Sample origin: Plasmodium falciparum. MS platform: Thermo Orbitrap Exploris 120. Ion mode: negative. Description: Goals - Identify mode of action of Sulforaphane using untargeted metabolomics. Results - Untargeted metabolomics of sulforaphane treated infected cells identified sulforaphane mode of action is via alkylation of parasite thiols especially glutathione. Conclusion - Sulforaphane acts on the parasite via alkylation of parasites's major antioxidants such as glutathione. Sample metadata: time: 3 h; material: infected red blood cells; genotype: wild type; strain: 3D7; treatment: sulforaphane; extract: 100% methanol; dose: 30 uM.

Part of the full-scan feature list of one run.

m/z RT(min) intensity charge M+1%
647.242 13.92 9.7e4 - -
300.866 13.92 8.5e4 - -
795.433 13.92 8.1e4 - -
114.934 13.92 7.8e4 - -
273.883 13.92 5.8e4 - -
260.873 13.95 1.8e5 - -
115.004 13.95 1.7e5 - -
238.891 13.95 1.3e5 - -
165.019 13.97 5.3e5 - -
216.909 13.97 2.3e5 - -
175.025 13.97 1.7e5 - -
238.901 13.97 1.0e5 - -
149.009 13.97 1.0e5 - -
216.919 13.97 7.9e4 - -
743.537 13.98 2.9e5 1 40
757.552 13.98 1.1e5 1 49
260.883 13.98 1.1e5 - -
147.030 13.98 9.6e4 - -
131.035 13.98 8.1e4 - -
547.317 13.98 8.1e4 - -
171.030 13.98 7.0e4 - -
448.230 13.98 6.3e4 - -
194.927 13.98 5.7e4 - -
729.521 14.00 5.2e5 1 40
191.020 14.00 2.5e5 - -
549.296 14.00 1.3e5 1 24
548.311 14.00 9.4e4 - -
170.997 14.00 6.4e4 - -
203.056 14.00 5.8e4 - -
173.045 14.01 6.9e4 - -
280.873 14.01 6.8e4 - -
240.880 14.03 9.6e4 - -
174.908 14.03 6.2e4 - -
310.878 14.04 8.8e4 - -
533.253 14.06 7.2e4 - -
165.041 14.07 1.7e5 - -
178.934 14.07 9.0e4 - -
145.051 14.07 5.9e4 - -
740.499 14.09 3.4e5 1 37
244.906 14.09 1.8e5 - -
